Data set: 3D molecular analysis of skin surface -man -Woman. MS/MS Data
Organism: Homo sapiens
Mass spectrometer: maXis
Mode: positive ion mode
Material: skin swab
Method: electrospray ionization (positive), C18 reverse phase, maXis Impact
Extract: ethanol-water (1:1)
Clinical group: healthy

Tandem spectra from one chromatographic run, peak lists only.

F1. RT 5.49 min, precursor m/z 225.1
87.1 37
115.0 36
141.6 34
142.0 11
186.9 15
191.6 34
197.0 25
225.1 15
225.1 100

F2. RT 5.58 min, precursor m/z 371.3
76.0 6
135.0 7
189.8 8
191.9 11
201.3 8
228.9 6
232.5 6
261.1 9
267.4 7
267.5 7
267.6 7
268.3 100
269.3 25
270.3 7
271.1 7
273.2 8
289.4 9
301.9 7
369.2 7
369.2 7
371.2 9
371.3 29

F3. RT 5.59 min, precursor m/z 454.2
92.2 43
133.3 43
159.0 27
205.1 32
217.7 26
280.9 18
335.5 22
343.7 29
354.2 29
390.6 32
396.2 32
413.3 32
435.3 34
438.1 40
439.0 32
449.0 35
450.6 19
451.7 40
451.8 18
452.6 46
453.9 21
454.2 100

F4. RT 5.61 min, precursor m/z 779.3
96.4 7
122.0 12
125.7 9
259.1 8
301.9 11
321.4 12
343.6 9
365.1 9
365.2 9
366.1 9
429.7 9
433.3 7
437.0 8
437.1 12
437.2 100
438.2 37
552.1 7
553.0 9
580.1 8
610.1 7
717.0 9
776.5 8

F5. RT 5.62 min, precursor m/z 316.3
91.3 10
108.5 12
121.0 7
122.1 5
123.1 9
149.0 10
149.1 20
150.1 11
174.4 12
214.6 6
221.4 10
232.3 6
310.1 1
316.3 100

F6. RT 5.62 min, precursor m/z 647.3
232.1 17
326.9 18
336.4 13
337.1 13
337.4 13
356.9 23
378.3 15
412.0 13
437.2 100
438.2 42
439.2 13
457.3 14
473.2 16
505.2 13
533.2 13
533.8 13
534.9 17
571.9 16
622.8 15
644.4 14
644.9 17
645.3 14

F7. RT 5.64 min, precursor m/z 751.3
108.0 16
192.4 13
259.2 11
270.9 20
292.9 15
297.0 17
337.1 37
345.9 15
346.4 14
360.9 12
369.2 19
394.2 16
424.1 14
426.3 16
437.0 19
437.2 100
438.2 62
439.2 16
509.1 17
605.3 17
706.1 14
739.1 20

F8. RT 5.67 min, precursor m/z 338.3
113.0 36
124.0 64
151.1 38
225.1 38
255.0 56
271.1 51
276.1 50
280.2 40
283.9 49
291.7 68
294.8 49
295.0 40
302.3 44
319.7 37
321.3 57
322.2 38
322.3 48
335.4 38
336.3 64
338.1 100
338.3 39
338.3 38

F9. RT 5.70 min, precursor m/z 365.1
97.0 14
110.9 11
158.9 17
168.5 12
189.0 9
212.6 12
215.3 17
243.1 15
269.1 5
278.0 10
325.8 11
342.7 16
346.9 11
363.1 16
363.2 10
365.0 11
365.1 100

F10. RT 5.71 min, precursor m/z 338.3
136.0 31
173.5 28
203.2 26
205.1 31
214.6 5
221.0 26
227.1 47
231.4 25
235.2 7
279.2 25
290.2 33
300.8 5
321.2 37
321.4 26
338.1 26
338.2 30
338.3 100
338.4 9

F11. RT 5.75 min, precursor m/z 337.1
101.2 14
147.8 12
201.0 15
215.0 16
225.3 18
226.2 9
237.1 17
237.2 16
243.1 17
263.0 12
278.2 9
280.1 12
281.0 10
285.1 10
299.7 11
318.3 11
327.8 15
335.1 14
335.2 18
335.3 11
337.1 100
337.2 12

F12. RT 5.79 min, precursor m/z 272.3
81.0 9
112.4 8
112.9 9
121.0 7
143.3 8
147.7 9
164.1 8
170.5 10
174.9 8
184.8 7
207.7 10
210.0 8
220.0 7
220.3 7
222.9 10
224.6 8
230.0 7
230.4 6
261.1 9
265.4 9
270.3 23
272.3 100

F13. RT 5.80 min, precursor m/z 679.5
108.2 31
190.9 31
337.1 38
338.1 31
338.6 14
365.1 100
366.1 32
368.3 43
389.9 31
425.2 40
428.3 24
537.6 41
543.8 33
598.4 48
638.2 34
646.0 33
653.0 43
660.2 31
677.1 30
679.2 13
679.3 29
679.5 55

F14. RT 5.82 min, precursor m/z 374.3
135.0 26
158.1 40
163.2 5
213.2 37
223.8 25
251.2 43
254.6 14
255.2 69
270.2 5
297.0 38
312.8 26
345.6 10
368.1 24
374.3 100

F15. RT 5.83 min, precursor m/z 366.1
181.5 77
205.1 63
207.6 23
225.3 82
253.0 61
284.9 97
359.2 58
364.2 75
364.4 72
365.8 39
365.9 32
366.1 100
366.2 16

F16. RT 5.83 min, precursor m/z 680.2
141.8 17
182.3 21
217.0 16
225.1 16
254.4 13
280.5 19
305.6 15
310.9 15
337.1 33
337.2 24
337.3 17
338.1 18
339.1 15
363.2 18
365.1 100
366.1 16
366.1 53
437.2 29
542.8 18
569.1 22
612.9 16
680.5 13

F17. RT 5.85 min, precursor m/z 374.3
113.3 28
129.9 34
149.1 30
167.8 28
186.7 31
200.0 14
209.1 21
210.9 35
232.2 8
250.0 32
255.2 87
256.2 24
261.1 33
331.9 29
358.3 34
372.2 10
374.3 100
374.4 23
374.4 14

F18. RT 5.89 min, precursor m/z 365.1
104.7 8
123.1 7
136.9 10
199.0 6
212.3 7
234.7 6
241.2 11
243.5 12
282.2 8
282.8 8
314.7 8
326.2 9
332.8 7
337.1 8
341.1 7
343.2 6
363.2 8
364.7 12
365.0 11
365.1 100
365.2 6
365.3 6

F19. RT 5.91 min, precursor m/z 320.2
136.9 42
148.5 50
153.4 24
182.1 24
187.1 34
198.0 34
222.2 29
226.2 45
235.0 26
253.0 26
260.2 24
261.2 31
283.1 40
289.1 26
296.3 38
300.2 24
303.2 35
317.4 38
317.4 25
318.3 42
320.2 100
320.5 44

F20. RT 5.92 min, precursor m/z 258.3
129.0 22
170.7 15
179.0 21
182.9 7
193.1 15
215.1 26
258.3 100

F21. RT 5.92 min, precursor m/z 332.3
123.0 37
141.1 25
263.1 24
277.2 29
284.3 36
288.3 33
308.9 27
319.6 5
332.3 100

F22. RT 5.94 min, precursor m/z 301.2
95.6 12
177.1 9
189.1 10
189.1 9
190.1 12
198.6 11
205.1 9
239.1 9
241.1 9
241.3 9
243.1 11
255.2 10
257.2 11
260.2 9
265.6 10
283.0 9
284.3 16
287.5 11
288.1 11
299.2 12
300.9 10
301.2 100

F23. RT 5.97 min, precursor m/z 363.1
85.6 98
110.6 71
119.7 14
242.5 63
249.6 35
251.9 69
252.7 90
253.4 12
279.1 71
281.5 41
302.2 75
317.0 84
317.1 90
323.2 80
334.3 35
335.2 67
342.2 53
359.1 94
361.2 71
363.2 71
363.3 100

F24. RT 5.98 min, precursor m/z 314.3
75.0 23
91.1 23
122.0 30
123.7 23
133.8 29
135.0 26
147.1 27
149.0 37
150.1 19
205.1 26
227.0 22
232.0 24
254.9 22
266.3 32
276.9 28
282.0 20
296.3 44
297.3 45
299.3 20
312.2 25
314.2 28
314.3 100

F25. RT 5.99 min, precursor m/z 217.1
80.6 30
185.1 45
217.1 100

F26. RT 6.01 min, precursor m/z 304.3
136.0 20
151.1 20
171.0 16
176.1 15
176.1 8
183.6 12
194.0 12
199.1 11
212.2 16
214.0 16
231.2 14
239.4 18
247.1 10
249.8 16
256.1 11
265.0 8
267.1 12
268.1 14
289.2 12
304.2 6
304.3 100
304.3 12

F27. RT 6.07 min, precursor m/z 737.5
87.6 24
137.5 23
290.7 22
365.1 27
365.2 41
415.2 27
425.2 31
425.2 24
438.2 17
497.0 22
537.8 22
592.9 19
612.8 4
619.1 21
625.1 17
641.5 26
653.8 37
681.3 26
720.6 19
733.4 25
735.4 26
737.5 100

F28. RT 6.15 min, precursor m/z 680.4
134.0 30
227.2 35
242.9 27
287.2 56
297.0 36
337.1 81
339.1 25
365.1 35
366.1 33
442.0 30
475.1 41
546.8 49
636.3 32
637.7 29
650.4 38
658.6 36
671.4 31
677.4 40
677.5 34
678.4 40
680.4 36
680.4 100

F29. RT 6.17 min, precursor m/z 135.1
107.1 13
135.1 100

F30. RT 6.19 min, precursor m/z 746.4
152.3 35
227.0 37
271.2 38
272.4 39
352.8 45
405.1 40
515.8 36
537.7 39
563.1 34
631.8 43
652.7 58
655.4 39
682.2 34
701.1 29
713.1 36
736.8 49
742.3 42
744.0 36
744.8 33
746.4 100
746.5 55
746.6 43

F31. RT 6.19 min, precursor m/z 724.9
99.7 29
297.4 21
301.7 25
372.1 59
382.3 48
413.3 75
435.2 75
457.8 21
485.7 55
492.8 68
494.8 82
510.8 55
567.0 57
597.7 66
631.8 54
662.8 82
672.0 59
691.4 50
710.8 59
713.9 46
721.9 82
724.9 100

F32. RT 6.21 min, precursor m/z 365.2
99.0 7
99.6 5
140.7 4
151.3 5
159.0 6
206.3 4
214.4 4
221.1 6
226.9 4
233.1 6
240.9 4
263.1 4
270.0 5
323.2 5
324.1 5
345.0 4
361.8 4
363.3 5
364.9 5
365.0 5
365.1 100
365.2 22

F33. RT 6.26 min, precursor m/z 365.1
82.0 7
87.2 8
88.8 6
107.2 11
126.6 6
140.5 4
143.9 6
144.9 9
194.6 16
251.0 14
271.1 11
289.0 9
308.0 9
308.6 5
320.9 7
321.1 6
323.2 8
328.4 11
359.2 6
363.2 7
365.1 100
365.2 20

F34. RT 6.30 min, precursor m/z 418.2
101.6 37
112.8 34
157.6 14
194.0 31
220.2 27
239.2 24
306.3 41
318.1 30
337.1 19
349.1 19
353.2 32
359.1 35
376.2 23
390.9 37
393.2 26
394.1 46
405.6 30
413.2 15
416.1 17
416.2 15
416.6 30
418.2 100

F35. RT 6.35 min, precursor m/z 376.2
90.9 28
190.1 29
223.5 17
237.0 17
267.0 15
315.0 14
333.2 8
334.1 7
376.2 100

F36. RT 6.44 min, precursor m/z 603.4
177.1 11
305.2 11
309.2 13
327.9 12
360.8 20
366.1 16
379.1 17
398.9 13
400.9 15
401.9 11
442.8 13
501.1 12
516.9 14
537.1 13
557.1 17
558.8 14
561.4 12
562.4 11
592.6 13
595.1 13
601.3 12
603.4 100

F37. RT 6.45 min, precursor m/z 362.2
132.5 70
138.9 68
158.6 68
159.0 89
161.0 38
178.9 83
212.9 11
216.7 68
303.2 77
304.6 85
324.1 100
335.5 85
339.1 60
362.2 94

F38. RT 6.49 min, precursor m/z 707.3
81.9 5
106.3 5
128.0 5
152.1 4
214.5 4
243.8 6
284.8 5
289.0 5
304.0 4
325.5 5
364.9 5
365.1 100
366.1 4
366.1 26
367.1 13
367.2 4
368.2 5
393.2 4
460.8 6
514.6 6
596.1 5

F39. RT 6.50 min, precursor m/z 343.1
83.0 17
105.0 49
106.0 17
106.1 19
148.3 18
163.1 100
164.1 16
164.1 8
169.9 17
177.7 11
240.2 14
300.2 7
326.3 10

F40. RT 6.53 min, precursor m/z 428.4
132.9 18
159.0 20
196.2 15
225.0 15
226.9 16
254.1 14
254.3 14
283.3 16
292.9 12
294.9 18
309.3 20
318.1 12
345.0 26
385.8 12
387.1 4
388.2 17
413.7 9
419.3 22
428.4 100

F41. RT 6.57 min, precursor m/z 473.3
199.2 12
214.9 10
227.2 24
270.9 12
314.9 9
363.9 8
395.7 15
396.4 10
428.2 11
430.2 9
430.9 12
431.3 10
444.2 9
453.7 11
462.3 8
462.8 16
466.5 11
470.8 11
470.8 19
471.2 12
473.3 100
473.7 18

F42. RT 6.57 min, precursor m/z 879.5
219.1 29
227.2 26
282.9 23
337.2 32
381.2 26
467.9 38
482.8 25
488.9 23
501.8 38
524.8 26
534.9 37
547.8 31
680.4 37
701.4 31
743.5 32
745.8 30
765.5 23
785.5 31
850.5 26
879.4 25
879.5 100
879.6 66

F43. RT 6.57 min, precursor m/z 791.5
175.9 9
187.0 16
196.6 10
209.0 10
280.9 9
344.9 10
396.9 10
403.4 9
517.9 12
550.8 11
557.1 8
558.9 11
583.2 8
591.3 11
592.3 13
594.3 10
609.3 10
635.0 8
676.2 7
682.5 11
791.3 8
791.5 100

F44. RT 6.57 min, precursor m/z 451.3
151.1 18
162.5 19
177.5 21
207.1 13
227.2 13
238.0 13
301.1 20
343.2 18
359.6 20
360.7 21
365.1 14
369.0 16
373.2 26
380.2 25
382.2 19
390.9 14
408.0 14
448.3 12
448.8 15
449.3 12
451.3 100
451.3 16

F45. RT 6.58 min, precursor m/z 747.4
189.3 15
311.2 11
317.3 9
327.6 11
446.9 9
455.1 12
486.9 6
501.3 11
544.8 8
547.3 10
548.3 9
576.3 8
617.2 14
659.4 8
661.4 9
670.7 6
703.4 8
711.8 9
727.9 11
745.1 10
747.4 100
747.5 11

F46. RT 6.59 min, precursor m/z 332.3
85.1 6
169.1 22
219.9 17
220.9 19
222.1 23
223.1 7
223.2 12
223.7 23
232.0 21
261.1 22
332.2 16
332.3 100

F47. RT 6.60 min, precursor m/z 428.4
131.0 13
155.4 13
199.5 16
206.9 16
215.1 21
220.0 13
227.2 17
309.3 45
310.3 20
317.2 14
321.1 13
329.2 15
351.2 18
362.9 12
385.2 19
386.0 16
417.0 14
426.2 12
426.3 16
428.1 12
428.2 15
428.4 100

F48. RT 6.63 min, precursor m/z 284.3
76.8 11
101.5 16
104.1 12
131.1 13
140.7 11
147.1 14
177.5 11
180.8 15
190.2 17
201.1 18
209.2 11
219.2 14
223.1 13
225.2 12
229.2 16
259.5 14
264.1 15
265.3 10
267.6 11
284.2 11
284.3 14
284.3 100

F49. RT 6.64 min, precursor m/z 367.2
113.1 19
131.0 17
148.6 12
183.5 12
212.5 18
220.5 19
223.7 13
272.4 14
307.2 12
318.9 25
327.2 16
345.0 17
346.0 15
362.9 12
364.4 10
365.1 100
365.2 38
365.7 19
367.2 21
367.2 50
367.3 15
367.4 9

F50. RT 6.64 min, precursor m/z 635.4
192.9 29
227.0 30
351.1 27
351.9 25
364.6 28
365.1 30
366.1 32
369.3 18
371.2 21
424.9 21
475.8 21
500.1 25
565.2 21
567.1 28
576.0 21
586.4 20
588.0 27
593.8 28
610.1 26
632.0 35
635.2 30
635.4 100

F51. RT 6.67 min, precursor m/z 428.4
112.0 34
150.0 46
157.1 32
209.1 33
226.9 38
228.2 15
237.1 36
298.5 29
309.3 79
314.1 21
339.2 43
341.2 26
344.2 22
387.8 28
390.0 16
395.4 28
414.4 17
426.2 22
426.2 35
426.3 29
428.3 41
428.4 100

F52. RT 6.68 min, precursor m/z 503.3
155.7 11
234.9 15
301.9 22
312.3 18
347.1 20
371.2 12
385.1 26
392.9 15
415.2 18
419.2 14
453.7 18
465.3 14
467.2 18
484.4 20
496.3 14
500.3 22
501.3 15
503.4 100
503.4 16

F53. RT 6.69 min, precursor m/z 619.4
150.1 8
187.1 23
256.8 26
262.9 29
279.0 25
280.3 19
287.0 29
309.1 16
337.7 19
339.2 15
354.0 10
366.1 19
422.9 26
464.4 6
617.2 28
617.2 9
617.7 33
619.1 7
619.4 100
619.5 13

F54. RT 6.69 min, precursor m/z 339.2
166.8 16
192.9 23
207.2 23
232.6 22
239.1 14
264.2 17
281.5 5
301.1 15
303.3 23
326.3 24
337.1 100
337.2 23
339.1 16
339.2 18

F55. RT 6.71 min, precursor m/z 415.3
88.0 6
96.6 18
154.9 51
188.3 35
198.5 24
233.1 48
262.6 23
297.3 78
301.1 43
302.1 29
318.4 28
326.3 34
329.1 45
347.1 22
355.0 6
374.2 40
412.7 35
413.3 39
413.8 12
415.3 100

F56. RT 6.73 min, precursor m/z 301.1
110.6 35
131.0 44
171.0 39
187.1 39
281.2 30
285.3 29
299.1 28
299.2 31
301.1 28
301.1 100
301.2 27

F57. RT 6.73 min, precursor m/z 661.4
220.9 24
227.0 25
260.9 23
349.2 23
361.2 20
364.3 14
364.5 16
369.5 12
370.6 17
417.2 32
494.1 20
510.8 23
572.8 22
577.3 17
619.4 22
621.3 22
644.1 24
659.3 17
659.4 21
659.5 20
661.4 100
661.7 16

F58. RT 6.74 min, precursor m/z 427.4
116.3 23
127.2 34
210.8 32
239.1 19
253.1 27
274.9 14
275.0 12
285.2 19
301.1 25
324.3 100
325.3 24
346.2 29
357.1 25
418.1 23
425.2 25
425.3 19
425.4 29
427.3 21
427.3 32

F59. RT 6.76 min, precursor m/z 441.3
102.2 30
221.0 16
227.0 21
277.1 30
283.3 15
304.9 24
331.0 27
379.2 13
385.1 25
385.4 18
402.2 15
409.8 21
413.3 18
425.3 29
429.3 40
430.3 16
439.2 20
439.3 25
441.3 100
441.4 20

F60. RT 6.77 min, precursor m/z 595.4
115.5 24
117.0 30
242.9 28
260.9 18
285.1 30
331.2 31
333.8 5
365.1 18
366.3 5
392.9 27
428.9 24
511.3 28
522.8 28
539.0 25
592.8 19
595.2 18
595.4 100
